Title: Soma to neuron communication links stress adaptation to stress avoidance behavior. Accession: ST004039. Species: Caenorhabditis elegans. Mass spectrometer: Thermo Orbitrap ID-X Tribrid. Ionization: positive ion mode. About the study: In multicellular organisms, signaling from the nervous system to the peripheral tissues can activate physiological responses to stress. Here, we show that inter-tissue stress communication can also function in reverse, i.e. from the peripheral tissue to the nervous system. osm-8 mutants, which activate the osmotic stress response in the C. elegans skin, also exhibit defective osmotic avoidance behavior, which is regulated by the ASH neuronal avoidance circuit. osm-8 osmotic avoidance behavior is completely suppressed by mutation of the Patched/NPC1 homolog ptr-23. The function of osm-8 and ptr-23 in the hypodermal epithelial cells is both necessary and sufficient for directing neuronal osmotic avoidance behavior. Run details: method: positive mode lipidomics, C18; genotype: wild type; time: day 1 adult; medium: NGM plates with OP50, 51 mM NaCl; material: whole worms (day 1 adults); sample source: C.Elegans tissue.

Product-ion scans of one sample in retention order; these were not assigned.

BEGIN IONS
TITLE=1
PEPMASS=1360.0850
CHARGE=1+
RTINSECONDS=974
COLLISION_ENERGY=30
215.3255 798
232.1566 999
325.2739 951
END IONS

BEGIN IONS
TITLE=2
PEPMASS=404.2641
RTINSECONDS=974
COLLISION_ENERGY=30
84.9693 461
88.1121 999
93.8728 543
185.1468 463
END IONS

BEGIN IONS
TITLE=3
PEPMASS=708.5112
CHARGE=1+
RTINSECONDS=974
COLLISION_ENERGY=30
115.0860 110
126.8870 67
439.2103 82
495.2661 999
496.2650 102
551.3265 864
552.3370 95
607.3951 703
608.3940 119
663.4481 340
END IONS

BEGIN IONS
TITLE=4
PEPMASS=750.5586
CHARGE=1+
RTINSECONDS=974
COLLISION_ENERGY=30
88.1119 999
89.0611 30
184.0724 34
219.1115 34
356.9365 32
506.2150 33
END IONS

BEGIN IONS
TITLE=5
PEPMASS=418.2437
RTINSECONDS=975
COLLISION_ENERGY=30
61.4847 270
81.2164 274
88.1120 999
103.2642 276
117.7675 260
123.3446 286
148.4895 312
275.0957 306
END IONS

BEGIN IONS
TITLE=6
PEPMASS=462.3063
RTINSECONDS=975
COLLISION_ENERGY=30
75.8928 325
88.1120 999
97.0649 395
99.9219 362
102.1278 388
410.8367 421
END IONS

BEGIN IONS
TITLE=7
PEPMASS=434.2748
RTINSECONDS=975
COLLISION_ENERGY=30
59.0604 352
88.1118 999
97.0647 255
131.0166 307
401.7787 270
END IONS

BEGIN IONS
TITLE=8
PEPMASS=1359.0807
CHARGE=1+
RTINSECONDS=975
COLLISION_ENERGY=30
286.9400 936
414.4054 858
1028.7441 926
1275.3807 999
END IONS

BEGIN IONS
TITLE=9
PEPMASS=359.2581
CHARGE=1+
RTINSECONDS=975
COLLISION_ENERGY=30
52.5988 495
59.0602 999
62.8368 504
67.0636 657
90.1396 543
100.6108 472
106.6249 545
187.1533 511
193.4689 599
END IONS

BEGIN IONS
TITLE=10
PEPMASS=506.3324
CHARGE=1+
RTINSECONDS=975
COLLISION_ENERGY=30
88.1119 999
97.0649 413
138.1472 317
156.9091 356
487.2573 328
END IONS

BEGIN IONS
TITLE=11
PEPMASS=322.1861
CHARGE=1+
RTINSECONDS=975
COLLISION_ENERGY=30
64.7999 883
74.3939 808
86.4750 891
91.7303 890
115.0742 999
122.2177 866
162.3658 822
END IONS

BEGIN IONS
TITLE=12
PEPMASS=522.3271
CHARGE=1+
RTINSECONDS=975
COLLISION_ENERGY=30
73.6471 949
162.9837 981
259.5532 999
505.8456 920
END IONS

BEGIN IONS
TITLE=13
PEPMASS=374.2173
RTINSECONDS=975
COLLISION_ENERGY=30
74.0962 486
88.1119 999
102.1278 550
175.9120 493
END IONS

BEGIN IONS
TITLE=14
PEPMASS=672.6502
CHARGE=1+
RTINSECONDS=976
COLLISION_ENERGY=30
71.0854 413
85.1015 548
89.0596 753
97.1012 976
104.9989 298
111.1166 444
113.0597 510
125.1322 512
133.0861 999
183.9712 302
197.2238 319
469.7678 330
555.2854 369
END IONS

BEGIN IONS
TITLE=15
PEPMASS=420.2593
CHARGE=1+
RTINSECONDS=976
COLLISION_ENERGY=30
88.1118 679
97.0648 844
99.0440 999
236.2117 641
END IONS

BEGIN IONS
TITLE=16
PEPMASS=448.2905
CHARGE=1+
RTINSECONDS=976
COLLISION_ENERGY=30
59.0603 243
69.0734 188
88.1119 999
238.7704 207
END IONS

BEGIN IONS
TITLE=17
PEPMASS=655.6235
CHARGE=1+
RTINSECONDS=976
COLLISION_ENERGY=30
97.1012 901
172.8989 471
268.2650 539
435.6967 530
599.1909 509
638.6079 999
END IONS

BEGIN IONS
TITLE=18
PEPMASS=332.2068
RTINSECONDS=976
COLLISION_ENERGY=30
113.0606 882
147.7296 999
217.3759 928
END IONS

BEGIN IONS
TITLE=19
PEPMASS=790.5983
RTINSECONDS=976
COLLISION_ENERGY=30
95.0854 44
184.0732 999
185.0769 34
621.5989 31
END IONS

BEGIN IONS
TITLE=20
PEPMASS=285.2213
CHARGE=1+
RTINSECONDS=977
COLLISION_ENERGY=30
50.0200 873
53.9772 761
62.9927 790
100.8986 790
110.8848 822
123.9321 767
148.8130 814
176.9891 877
221.7439 847
235.7761 815
241.1968 860
256.7153 871
263.0385 910
276.0466 999
END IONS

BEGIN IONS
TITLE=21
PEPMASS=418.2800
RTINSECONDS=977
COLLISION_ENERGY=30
59.0604 742
64.6727 434
88.1116 999
END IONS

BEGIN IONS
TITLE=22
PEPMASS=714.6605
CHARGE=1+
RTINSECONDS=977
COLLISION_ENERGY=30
83.0496 256
113.0596 999
173.0815 354
250.2528 685
251.2558 497
486.6660 258
573.5834 613
END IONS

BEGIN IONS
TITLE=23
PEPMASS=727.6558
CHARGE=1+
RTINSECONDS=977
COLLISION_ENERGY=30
115.8610 575
288.9097 602
509.4165 637
559.1877 999
END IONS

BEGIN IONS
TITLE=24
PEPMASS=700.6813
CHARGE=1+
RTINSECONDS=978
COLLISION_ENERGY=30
111.3134 910
225.0172 889
242.2932 959
503.9111 999
END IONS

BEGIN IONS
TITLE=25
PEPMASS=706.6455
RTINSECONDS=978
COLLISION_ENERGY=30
85.1011 446
97.9710 271
115.0867 999
212.9299 298
299.2601 395
300.2630 555
313.2704 409
314.2779 547
379.3333 849
397.3437 319
452.9058 355
551.3256 436
565.5554 522
608.2509 278
END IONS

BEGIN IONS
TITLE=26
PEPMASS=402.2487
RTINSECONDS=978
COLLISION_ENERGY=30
54.0954 294
64.8187 265
88.1119 999
102.1276 351
159.2721 292
194.3161 298
273.5087 278
319.0023 264
END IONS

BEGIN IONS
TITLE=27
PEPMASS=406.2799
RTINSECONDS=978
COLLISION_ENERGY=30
60.6184 521
64.2312 506
72.7543 518
88.1118 999
119.9624 567
145.9004 525
198.2679 588
END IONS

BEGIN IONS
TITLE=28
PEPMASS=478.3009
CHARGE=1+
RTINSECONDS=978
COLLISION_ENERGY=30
59.0603 66
66.4515 54
88.1119 999
167.3223 70
187.7480 50
268.6665 60
END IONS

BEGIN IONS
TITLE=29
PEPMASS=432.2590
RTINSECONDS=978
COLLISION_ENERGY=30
50.7394 263
59.0606 240
88.1121 999
END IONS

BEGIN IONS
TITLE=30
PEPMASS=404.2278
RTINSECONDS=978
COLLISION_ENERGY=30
88.1120 999
98.8807 360
220.7582 354
296.0715 396
END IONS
